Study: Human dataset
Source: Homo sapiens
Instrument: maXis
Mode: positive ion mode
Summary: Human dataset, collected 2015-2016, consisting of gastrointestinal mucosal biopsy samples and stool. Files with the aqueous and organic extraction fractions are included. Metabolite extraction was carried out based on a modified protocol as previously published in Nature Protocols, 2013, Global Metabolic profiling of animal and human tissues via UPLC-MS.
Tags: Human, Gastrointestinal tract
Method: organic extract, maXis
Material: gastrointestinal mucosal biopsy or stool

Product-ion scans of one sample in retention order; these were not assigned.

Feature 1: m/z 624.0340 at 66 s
269.935	1.16
331.951	1.92
351.957	1.30
393.969	2.87
413.975	1.90
415.971	1.92
455.988	2.78
475.993	3.39
477.989	5.51
540.005	12.70
541.008	1.37
558.015	4.23
622.029	100.00
624.033	2.33

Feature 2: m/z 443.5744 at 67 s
171.030	25.71
188.036	29.79
232.027	48.78
233.038	53.81
251.054	39.11
281.093	33.15
282.095	51.56
283.093	49.73
285.098	26.64
299.103	78.56
300.107	100.00
301.109	67.24
328.103	29.98
346.130	30.91

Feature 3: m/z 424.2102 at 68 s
152.039	5.47
170.049	5.66
188.058	4.24
198.044	89.79
199.047	6.62
216.054	100.00
217.057	8.15
234.064	33.01
235.067	1.82
265.123	1.55
283.130	4.89
311.128	26.03
312.130	2.68
329.139	5.80

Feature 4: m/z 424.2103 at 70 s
152.038	3.78
170.050	6.49
188.061	8.01
198.044	91.21
199.046	7.11
200.045	3.00
216.054	100.00
217.055	7.59
218.058	2.83
234.065	44.31
235.067	3.59
301.144	2.34
311.127	30.27
329.139	7.39

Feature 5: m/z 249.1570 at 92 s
89.898	7.23
90.036	9.88
100.932	9.32
115.960	27.81
119.053	9.74
133.969	10.02
136.073	100.00
137.078	10.57
148.089	9.74
154.082	7.23
160.013	10.02
166.959	7.37
205.009	7.93
217.117	7.37

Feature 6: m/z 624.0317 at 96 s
331.952	1.87
351.958	1.44
393.969	3.69
413.974	2.40
415.971	2.20
455.985	2.39
457.979	1.25
475.992	3.32
477.988	5.82
540.004	13.11
541.006	1.93
558.015	4.75
622.028	100.00
624.032	2.29

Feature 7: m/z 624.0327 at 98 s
289.942	1.51
331.953	2.20
351.960	1.31
393.970	3.01
413.975	1.99
415.971	1.66
455.987	3.10
475.993	4.21
477.988	5.69
540.005	13.02
541.007	1.63
558.015	4.15
622.029	100.00
624.032	2.15

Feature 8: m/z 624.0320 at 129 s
289.943	1.26
331.952	1.55
351.959	1.43
393.968	3.86
413.976	2.11
415.972	1.83
455.987	2.79
475.992	3.50
477.989	4.25
540.005	12.90
541.007	1.81
558.015	4.31
622.029	100.00
624.031	2.20

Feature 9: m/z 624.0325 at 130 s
289.945	1.19
331.954	2.03
351.959	1.56
393.970	3.56
413.977	2.31
415.970	1.86
455.986	2.43
475.992	3.38
477.988	4.78
540.004	12.90
541.006	2.00
558.015	4.45
622.028	100.00
624.031	2.58

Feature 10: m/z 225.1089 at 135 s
96.080	15.62
96.938	12.21
101.950	11.13
101.971	12.39
114.092	100.00
117.060	11.85
118.947	11.49
145.927	13.11
170.045	10.95
181.960	12.93
186.086	26.39
198.157	12.74
206.950	13.28
207.880	12.03

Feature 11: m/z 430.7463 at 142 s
127.088	20.19
129.102	47.73
136.075	31.52
155.083	53.76
169.134	100.00
170.136	23.40
173.094	16.98
173.124	23.96
193.097	24.52
197.129	29.25
221.094	18.49
248.159	35.84
290.146	16.98
318.145	36.43

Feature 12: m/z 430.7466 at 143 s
129.102	25.85
130.086	22.28
136.076	69.38
147.114	36.28
155.081	97.41
169.133	100.00
170.137	18.76
193.099	21.75
197.128	62.60
248.160	47.22
318.144	26.46
401.177	17.50
411.222	16.77
419.192	20.23

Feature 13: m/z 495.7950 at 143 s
129.103	66.21
130.085	22.50
171.075	30.35
185.093	22.30
187.145	22.69
189.087	40.19
199.180	100.00
226.115	28.98
227.175	45.78
261.155	53.42
272.124	32.03
286.137	22.20
355.161	42.24
373.171	35.96

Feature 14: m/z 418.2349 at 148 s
129.102	39.65
136.076	100.00
137.081	15.75
147.110	17.13
155.080	25.37
169.130	17.13
192.102	15.22
193.096	21.25
210.161	25.05
221.094	23.14
230.149	16.92
237.123	25.59
248.159	20.62
311.203	25.59

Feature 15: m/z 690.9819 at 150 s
127.086	72.56
155.081	67.87
169.093	52.20
177.033	49.17
197.127	95.31
199.110	89.65
226.120	57.18
227.102	100.00
241.136	45.83
377.093	43.82
378.199	91.65
378.698	82.28
438.233	54.83
658.336	60.89

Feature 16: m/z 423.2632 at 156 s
129.105	43.26
130.087	24.29
143.084	21.91
145.063	32.45
147.114	29.64
173.131	51.56
181.089	21.63
183.066	19.67
185.133	38.77
201.125	100.00
260.199	29.22
272.164	57.18
343.201	20.64
402.271	21.35

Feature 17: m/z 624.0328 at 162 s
331.954	2.08
351.960	1.24
373.964	1.19
393.971	3.25
413.977	1.99
415.971	2.02
455.987	2.54
475.993	3.03
477.989	5.97
540.006	12.94
541.006	2.25
558.016	3.98
622.030	100.00
624.032	2.09

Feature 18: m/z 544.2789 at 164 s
108.043	32.10
129.104	32.91
156.012	100.00
158.095	26.12
203.119	62.94
231.110	27.15
235.125	25.51
248.159	77.15
267.117	60.06
271.146	29.83
285.021	78.42
286.021	26.34
287.011	40.53
446.262	81.30

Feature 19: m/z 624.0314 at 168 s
329.958	1.30
331.953	1.64
351.959	1.43
393.969	3.87
413.976	1.88
415.971	1.81
455.987	2.68
475.992	3.25
477.987	5.76
540.005	13.11
541.008	1.44
558.016	4.74
622.028	100.00
624.031	2.78

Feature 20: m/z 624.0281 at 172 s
289.940	1.55
331.950	1.82
393.965	2.65
413.972	1.87
415.967	2.91
455.982	2.52
457.978	1.26
475.989	3.22
477.983	5.04
540.001	12.82
541.003	1.53
558.011	4.43
622.024	100.00
624.028	2.51

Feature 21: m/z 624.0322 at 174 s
331.954	1.45
351.958	1.51
393.971	2.70
413.975	2.35
415.972	2.20
455.986	2.50
475.991	2.78
477.988	5.20
478.987	1.20
540.005	12.63
541.008	1.61
558.014	5.14
622.029	100.00
624.032	3.12

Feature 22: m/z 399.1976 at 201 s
115.963	18.05
130.016	8.99
143.060	10.10
168.058	10.18
169.062	23.40
204.031	100.00
205.032	17.98
206.030	33.06
220.027	75.20
221.032	10.03
222.024	29.42
254.926	8.62
267.996	10.55
269.995	10.18

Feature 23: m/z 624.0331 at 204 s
125.991	1.10
331.952	2.24
351.957	1.41
393.969	3.18
413.975	1.98
415.971	1.97
455.986	2.99
475.992	3.28
477.988	4.99
540.005	14.29
541.009	1.83
558.015	4.91
622.029	100.00
624.030	2.17

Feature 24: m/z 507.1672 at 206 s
133.065	57.28
189.022	40.23
207.031	75.54
225.042	100.00
226.047	9.67
243.053	48.97
244.058	10.02
282.072	13.42
283.072	11.49
300.081	9.14
339.089	11.04
357.099	17.87
375.109	33.28
376.113	11.74

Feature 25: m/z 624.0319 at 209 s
289.943	1.18
331.953	1.23
351.959	1.13
393.970	4.11
413.977	1.91
415.970	2.15
455.986	2.77
475.992	2.44
477.988	4.66
540.005	11.62
541.006	1.66
558.016	4.32
622.029	100.00
624.031	2.25

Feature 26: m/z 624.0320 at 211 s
289.942	1.35
331.952	2.11
351.958	1.44
393.969	3.43
413.975	1.91
415.969	2.22
455.986	2.75
475.994	3.31
477.988	5.61
540.004	12.52
541.005	1.62
558.015	4.27
622.029	100.00
624.033	2.56

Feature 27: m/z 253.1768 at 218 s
97.994	8.36
115.962	21.33
117.995	9.94
127.016	11.38
135.119	9.66
136.086	8.94
137.964	10.38
143.915	8.36
152.946	8.64
173.065	9.94
181.017	9.08
213.921	10.81
241.045	8.79
253.177	100.00

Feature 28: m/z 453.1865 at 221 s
104.055	13.05
125.061	13.82
146.004	14.21
148.993	12.85
152.056	12.85
167.141	12.67
193.090	12.67
201.143	12.85
274.034	12.85
274.189	13.05
281.168	15.73
313.202	12.85
451.230	19.01
453.189	100.00

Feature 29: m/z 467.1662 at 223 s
120.081	11.63
123.040	17.11
124.050	10.80
125.021	10.80
219.104	18.27
222.114	12.79
281.178	12.62
295.192	12.29
337.270	11.46
349.138	11.30
363.198	11.63
422.215	10.63
434.271	11.46
467.169	100.00

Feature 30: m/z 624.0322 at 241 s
289.943	2.16
331.954	2.67
351.959	1.77
393.970	3.11
413.975	2.00
415.970	2.54
455.987	2.60
475.991	3.80
477.988	6.54
540.005	13.75
541.007	2.02
558.016	4.64
622.029	100.00
624.031	3.00

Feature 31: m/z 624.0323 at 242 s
289.942	1.04
331.953	1.74
393.969	3.74
413.975	2.71
415.972	2.49
455.986	2.86
475.992	3.25
477.989	4.55
540.005	10.63
541.007	1.58
558.015	4.19
622.029	100.00
624.031	2.69

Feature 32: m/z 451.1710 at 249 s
113.096	10.02
120.081	10.76
133.064	22.57
134.068	34.99
135.123	11.06
175.019	12.71
213.062	15.70
228.200	10.46
237.992	10.31
286.280	12.56
307.220	10.61
331.214	12.56
337.020	12.85
451.172	100.00

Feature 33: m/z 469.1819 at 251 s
101.072	6.22
120.081	6.13
133.066	7.37
140.077	7.01
143.999	5.59
204.077	5.68
236.985	5.77
238.039	6.13
281.171	6.04
281.955	6.40
313.125	6.40
319.116	15.27
433.253	6.75
469.180	100.00

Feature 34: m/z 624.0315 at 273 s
331.952	1.86
351.958	1.42
393.968	3.47
413.975	2.03
415.971	1.86
455.985	4.09
457.982	1.37
475.993	3.28
477.988	5.21
540.005	12.74
541.006	1.32
558.016	4.88
622.029	100.00
624.032	2.31

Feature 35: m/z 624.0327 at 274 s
331.953	2.36
351.959	1.28
393.970	3.05
413.976	2.06
415.971	1.83
455.985	2.77
457.980	1.49
475.994	3.01
477.987	6.02
540.005	13.60
541.007	2.20
558.015	5.20
622.028	100.00
624.032	2.90

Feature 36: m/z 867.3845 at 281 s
192.107	5.89
235.095	5.22
369.269	6.49
378.702	5.29
437.190	100.00
438.195	26.39
439.198	5.67
453.179	33.11
454.186	21.92
455.191	5.52
506.520	5.37
519.903	5.15
604.525	5.59
605.546	8.06

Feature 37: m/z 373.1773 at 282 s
105.075	13.33
133.069	12.06
175.015	100.00
215.093	14.76
229.018	13.33
231.074	23.17
233.107	12.85
243.039	13.01
249.239	15.23
251.119	20.15
261.052	32.69
302.199	12.22
317.112	47.29
336.008	11.74

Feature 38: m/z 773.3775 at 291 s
175.015	9.47
176.019	1.48
231.078	5.73
275.067	6.34
276.073	1.47
331.130	100.00
332.133	20.08
333.135	1.73
387.192	67.82
388.196	12.77
389.199	1.42

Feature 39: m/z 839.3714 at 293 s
119.086	12.77
132.109	13.65
133.068	12.41
178.090	12.23
181.015	12.05
300.187	12.41
401.159	12.94
437.191	100.00
438.195	16.66
453.184	77.49
454.185	25.88
472.089	12.41
567.145	13.12
695.068	12.59

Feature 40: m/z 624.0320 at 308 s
269.934	1.21
331.954	1.82
351.960	1.48
393.971	3.07
413.977	1.67
415.971	2.15
455.985	2.56
475.992	2.85
477.988	6.25
540.005	11.68
541.005	1.62
558.017	5.08
622.029	100.00
624.032	2.03

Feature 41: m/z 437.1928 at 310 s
113.966	8.58
154.946	7.81
161.996	7.59
191.067	7.70
191.931	8.14
212.039	10.12
225.118	7.26
303.117	14.31
307.073	8.36
335.258	7.15
335.961	8.14
355.133	8.80
368.819	7.70
437.190	100.00

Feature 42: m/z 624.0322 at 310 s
289.943	1.30
331.953	1.91
351.958	1.87
393.970	3.60
413.976	1.99
415.971	1.77
455.987	2.86
475.994	3.40
477.988	5.32
540.005	12.61
541.007	1.86
558.016	3.29
622.029	100.00
624.031	3.14

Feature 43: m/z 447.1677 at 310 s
119.087	15.54
144.053	12.82
149.034	19.71
161.038	17.63
215.042	12.82
227.048	25.49
259.013	16.35
335.044	53.22
335.226	14.90
336.041	13.62
341.236	16.03
391.105	100.00
391.178	13.31
447.165	21.79

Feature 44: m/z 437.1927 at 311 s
137.102	11.30
170.004	12.13
251.119	14.45
266.200	14.28
267.009	13.12
303.124	16.11
322.220	11.79
331.214	11.13
337.198	12.29
355.125	15.28
356.280	11.30
358.110	13.29
391.140	12.46
437.193	100.00

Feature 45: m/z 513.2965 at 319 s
104.108	30.71
146.982	32.54
184.072	6.34
198.969	6.52
293.181	5.07
311.259	34.18
322.957	6.26
417.233	5.07
447.181	4.85
457.231	100.00
458.234	11.76
476.245	5.77
476.308	9.20
477.314	6.87

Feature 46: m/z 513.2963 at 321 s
104.107	40.19
119.087	18.90
133.066	16.94
146.982	31.03
180.991	10.94
205.994	11.54
241.236	11.40
267.135	11.10
276.151	11.10
287.900	11.85
311.254	23.24
375.171	12.74
457.229	100.00
476.312	14.54

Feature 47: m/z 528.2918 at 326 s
109.103	16.33
110.104	14.07
116.045	28.00
125.100	13.70
129.055	28.91
143.071	33.54
155.109	18.97
157.086	36.55
171.102	19.09
185.114	19.23
197.047	15.70
200.138	24.38
229.142	100.00
352.151	21.73

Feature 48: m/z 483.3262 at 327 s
104.108	17.14
105.111	3.56
125.000	9.88
166.065	2.49
184.073	100.00
185.077	9.95
258.110	3.91
299.259	5.69
338.277	2.06
339.281	3.16
405.244	2.03
464.312	4.45
465.312	1.90
483.322	5.26

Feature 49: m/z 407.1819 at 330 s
112.988	11.79
127.996	12.34
184.074	40.89
208.990	12.89
221.981	14.00
265.144	17.31
265.273	20.07
271.064	12.34
273.117	12.15
278.017	13.81
317.196	11.97
337.203	34.08
343.855	18.60
407.181	100.00

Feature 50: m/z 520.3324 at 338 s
104.106	16.83
124.999	7.15
166.060	1.49
184.071	100.00
185.074	5.36
258.105	2.43
337.270	2.73
502.321	4.01
503.323	1.14
520.331	17.03

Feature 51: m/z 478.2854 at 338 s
95.084	3.75
97.100	3.51
107.083	3.89
121.100	5.97
135.114	9.63
137.130	4.18
149.131	4.28
237.217	3.55
280.260	7.50
306.275	5.09
337.269	19.36
338.274	6.47
339.248	100.00
340.252	12.21

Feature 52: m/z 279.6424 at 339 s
104.107	38.84
112.989	32.13
118.919	38.35
124.999	17.72
130.998	20.57
136.930	59.96
154.940	26.25
162.945	50.88
163.013	14.89
180.955	42.38
184.071	100.00
192.955	22.16
198.966	30.40
210.967	14.69

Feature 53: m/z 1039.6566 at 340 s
104.106	14.36
184.071	25.05
185.075	1.72
258.109	1.42
483.240	1.50
502.321	6.04
503.327	1.79
520.332	100.00
521.335	32.84
522.336	4.60
542.313	6.38
543.311	1.42
623.427	2.29
1039.656	10.09

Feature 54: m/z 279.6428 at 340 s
104.104	34.18
112.990	39.84
118.920	23.28
124.998	34.81
130.023	28.00
135.923	12.15
136.928	51.27
154.940	42.63
162.945	59.33
180.954	42.11
184.070	100.00
192.954	32.96
198.965	20.19
228.975	23.17

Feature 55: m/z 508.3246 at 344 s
98.981	1.63
104.104	17.35
124.996	8.61
166.059	2.52
184.068	100.00
185.070	5.64
186.072	1.63
258.103	3.51
325.264	7.53
326.266	2.28
337.266	3.57
490.313	5.89
491.323	1.76
508.323	15.60

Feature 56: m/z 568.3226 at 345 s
98.981	1.42
104.105	28.76
105.109	3.81
124.996	7.03
126.997	1.92
166.058	2.63
181.019	2.01
184.068	100.00
185.071	6.56
258.104	3.20
385.263	1.65
550.312	8.35
551.316	3.16
568.321	16.43

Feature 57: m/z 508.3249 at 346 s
104.105	19.92
124.997	9.92
163.010	2.43
166.059	2.66
184.068	100.00
185.071	11.59
186.075	1.84
258.102	5.85
325.264	7.73
337.262	7.09
338.266	2.06
490.313	5.01
491.316	1.87
508.325	12.48

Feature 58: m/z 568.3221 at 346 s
104.105	27.73
124.994	6.81
133.098	4.46
153.120	4.71
183.064	4.40
184.068	100.00
185.072	9.16
186.074	5.33
237.107	4.58
258.099	5.39
354.845	4.09
550.302	4.58
550.395	4.33
568.323	17.03

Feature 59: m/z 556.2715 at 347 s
109.098	25.29
144.035	20.68
155.104	35.35
157.045	51.42
168.169	18.87
171.057	22.08
213.106	26.51
257.130	100.00
273.122	21.48
284.215	27.10
285.159	51.22
336.143	27.51
337.148	19.27
380.137	25.29

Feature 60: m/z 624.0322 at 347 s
245.936	1.27
289.942	1.50
331.954	2.57
393.970	3.68
413.975	2.94
415.972	1.90
455.987	2.94
475.992	3.46
477.988	6.71
540.005	12.51
541.004	1.86
558.015	6.00
622.029	100.00
624.033	3.18

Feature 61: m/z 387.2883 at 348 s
136.929	10.83
175.016	66.46
176.862	8.78
228.930	7.22
231.076	16.78
243.058	8.59
259.071	17.37
294.300	7.81
315.135	100.00
315.184	13.07
316.138	19.41
317.145	15.52
371.198	12.68
372.193	7.61

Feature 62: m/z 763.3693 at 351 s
184.072	42.99
356.967	6.44
373.201	6.92
393.179	100.00
394.184	29.42
422.060	5.72
470.134	6.68
483.297	6.60
504.710	5.72
553.661	6.44
578.517	6.20
622.011	9.94
760.592	6.20
761.572	5.72

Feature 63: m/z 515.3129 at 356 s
104.107	37.92
146.981	16.48
162.948	7.20
184.074	7.40
198.969	3.64
313.273	33.03
314.281	4.78
415.225	3.58
431.194	3.67
449.195	3.95
459.247	100.00
460.249	6.99
478.329	15.81
479.328	4.52

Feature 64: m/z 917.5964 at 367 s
155.010	6.85
216.062	8.52
266.284	17.27
284.295	8.73
339.289	100.00
340.291	24.37
419.254	9.19
420.283	10.84
438.296	71.53
439.299	18.20
462.295	33.13
463.298	8.42
480.307	88.09
481.310	27.69

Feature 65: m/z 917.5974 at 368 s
155.012	9.52
265.252	8.15
266.284	18.93
284.293	14.79
308.294	12.66
339.289	100.00
340.292	26.61
420.286	9.50
438.297	69.43
439.300	15.22
462.297	24.22
463.300	8.80
480.307	84.96
481.311	17.81

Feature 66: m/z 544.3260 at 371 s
104.105	31.47
105.109	2.57
146.979	16.32
184.070	3.55
339.282	15.48
340.286	4.39
441.228	2.50
475.203	1.93
485.254	100.00
486.255	26.64
487.258	5.32
504.333	2.03
505.336	2.08
544.324	18.65

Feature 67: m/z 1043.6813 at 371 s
104.106	12.71
105.110	1.04
184.070	23.08
185.073	1.91
258.106	1.04
504.333	4.80
505.338	1.57
522.345	100.00
523.347	28.93
524.349	5.88
536.359	2.42
544.327	1.40
625.444	1.93
1043.681	11.45

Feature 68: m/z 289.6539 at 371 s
98.986	16.80
104.106	20.21
124.997	34.99
163.011	28.30
181.023	20.53
184.071	100.00
216.949	16.64
237.987	19.29
240.094	30.18
251.954	19.59
252.949	17.72
256.002	23.49
269.000	18.20
272.994	17.72

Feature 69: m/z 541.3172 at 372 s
104.105	38.38
105.110	3.05
146.979	16.67
162.942	3.94
184.069	5.54
240.094	3.04
339.282	24.39
441.224	3.77
457.189	3.44
475.204	4.30
485.253	100.00
486.258	10.28
504.269	3.22
504.335	8.06

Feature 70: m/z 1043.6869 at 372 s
104.106	19.04
105.110	2.70
184.071	31.13
185.074	2.44
258.107	2.56
504.335	7.20
505.343	2.32
522.348	100.00
523.350	29.13
524.355	5.08
525.363	2.10
544.326	6.44
625.446	2.79
1043.686	11.66

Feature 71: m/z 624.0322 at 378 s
289.945	1.26
331.952	2.20
351.960	1.38
393.970	3.81
413.974	1.65
415.971	2.12
455.986	2.86
475.994	3.46
477.988	5.60
540.005	12.19
541.008	1.60
558.013	5.40
622.029	100.00
624.033	3.56

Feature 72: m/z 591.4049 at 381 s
104.108	7.10
146.057	8.97
157.055	14.20
184.073	17.93
272.982	11.52
317.201	7.57
328.296	7.22
378.142	7.22
473.200	8.61
477.223	7.34
525.243	7.22
531.525	7.92
554.120	7.22
591.406	100.00

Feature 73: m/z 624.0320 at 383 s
289.942	1.65
331.953	1.88
351.959	1.70
393.969	4.13
413.976	2.82
415.972	2.41
455.986	3.19
475.993	3.14
477.987	5.10
540.005	13.95
541.005	1.54
558.015	4.44
622.028	100.00
624.032	2.88

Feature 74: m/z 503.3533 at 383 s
104.110	6.67
121.105	4.66
179.973	4.85
184.073	14.60
184.932	4.91
210.972	4.42
260.221	4.91
308.796	5.21
310.360	4.24
317.219	4.36
365.301	6.18
366.315	6.06
461.242	4.36
503.354	100.00

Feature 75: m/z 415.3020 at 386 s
119.088	9.27
135.120	6.00
144.049	5.49
154.940	5.49
180.955	7.64
211.122	6.35
314.210	5.40
321.211	5.92
355.204	7.12
355.830	5.49
375.172	10.98
408.274	5.49
413.334	5.75
415.301	100.00

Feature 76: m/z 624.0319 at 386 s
289.943	1.32
331.954	1.95
351.961	1.38
393.970	4.25
413.975	2.34
415.972	1.81
455.986	3.36
475.993	2.65
477.987	6.13
540.006	14.43
541.006	1.56
558.015	4.44
622.029	100.00
624.031	3.89

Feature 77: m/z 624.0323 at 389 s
290.927	1.52
331.954	2.31
351.959	1.60
393.971	2.93
413.974	2.22
415.971	2.50
455.985	3.34
475.992	4.12
477.988	5.62
540.004	14.09
541.006	2.61
558.014	5.44
622.029	100.00
624.030	2.72

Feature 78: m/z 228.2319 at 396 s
92.082	6.17
102.091	7.71
114.092	7.47
118.923	7.35
123.082	9.61
147.131	8.18
148.088	12.22
168.094	8.78
168.999	7.35
172.090	13.17
198.099	6.52
200.113	6.88
205.890	6.41
228.232	100.00

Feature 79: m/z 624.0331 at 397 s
287.949	1.40
289.942	1.35
331.952	2.09
393.970	3.94
413.975	1.95
415.971	2.18
455.987	3.25
475.993	2.98
477.988	5.74
540.005	14.07
541.008	1.69
558.016	5.27
622.029	100.00
624.029	2.27

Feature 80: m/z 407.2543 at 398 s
94.073	6.32
94.990	6.40
107.086	9.81
113.000	45.39
113.909	6.65
121.066	6.32
136.932	9.72
169.025	100.00
170.089	5.73
184.074	35.82
233.156	7.56
264.267	16.80
269.946	5.90
361.881	5.82

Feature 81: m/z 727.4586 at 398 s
133.088	2.49
137.094	2.82
184.076	3.20
287.140	2.91
297.144	2.14
337.328	2.20
339.293	4.45
442.086	2.08
461.221	2.14
463.262	2.17
466.328	2.20
589.532	2.08
622.047	2.14
727.458	100.00

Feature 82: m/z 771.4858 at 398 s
177.092	2.28
184.074	8.91
221.136	2.24
231.107	2.54
293.237	2.18
341.304	3.00
397.168	2.18
426.831	2.24
477.264	2.44
508.043	2.31
548.286	2.67
567.384	2.21
718.292	2.28
771.486	100.00

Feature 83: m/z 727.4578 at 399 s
109.067	1.67
177.108	2.11
184.074	3.61
199.095	2.49
207.997	1.56
247.210	1.56
271.157	1.67
339.285	4.29
430.188	1.65
485.984	1.54
504.192	1.78
641.348	2.31
653.476	1.65
727.457	100.00

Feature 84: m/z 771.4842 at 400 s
111.120	2.05
133.086	2.30
134.095	2.07
184.074	5.58
192.118	1.58
266.281	1.54
292.234	2.16
402.048	1.65
447.031	1.56
455.166	1.58
578.116	1.56
616.534	1.58
767.548	2.19
771.484	100.00

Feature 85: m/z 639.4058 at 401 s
142.054	1.27
184.073	3.97
184.108	2.33
186.083	1.80
225.118	1.34
247.222	1.65
287.139	1.87
342.305	1.34
364.878	1.44
419.189	1.95
455.334	1.44
553.280	1.68
637.375	1.46
639.407	100.00

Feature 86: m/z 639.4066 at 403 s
112.054	1.03
129.959	1.00
133.084	1.49
137.099	1.18
149.022	1.05
184.076	2.62
230.099	1.18
263.064	0.99
271.154	1.00
341.303	1.21
352.967	0.97
391.276	0.99
553.297	2.13
639.406	100.00

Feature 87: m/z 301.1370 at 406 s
102.927	11.44
136.931	31.20
146.926	12.26
149.047	16.99
159.193	10.46
175.161	12.09
186.221	15.36
190.963	10.46
192.955	12.09
214.999	10.95
246.996	11.77
298.343	23.03
299.345	100.00
301.133	17.97

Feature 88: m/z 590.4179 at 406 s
121.065	16.36
133.085	53.03
147.080	12.25
149.096	12.46
165.089	19.64
177.111	31.01
209.115	11.98
247.203	75.59
247.238	9.72
248.207	11.50
291.227	100.00
292.232	18.62
447.250	11.63
590.414	19.78

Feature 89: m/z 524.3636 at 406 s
104.106	20.96
105.109	1.21
124.998	5.14
166.061	1.70
184.071	100.00
185.074	6.89
186.077	1.79
258.107	3.09
341.300	7.46
342.302	1.34
506.357	5.81
524.364	19.29

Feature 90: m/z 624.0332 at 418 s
331.952	2.08
351.960	1.32
393.970	3.40
413.975	1.96
415.972	2.26
455.987	2.99
457.981	1.47
475.993	3.05
477.988	5.39
540.005	12.41
541.006	1.73
558.015	3.87
622.028	100.00
624.032	2.37

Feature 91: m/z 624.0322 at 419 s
289.941	1.13
331.953	2.89
351.958	1.57
393.969	3.58
413.976	2.15
415.971	2.65
455.985	2.69
475.992	4.15
477.988	5.80
540.005	13.72
541.009	1.66
558.015	5.35
622.029	100.00
624.033	3.14
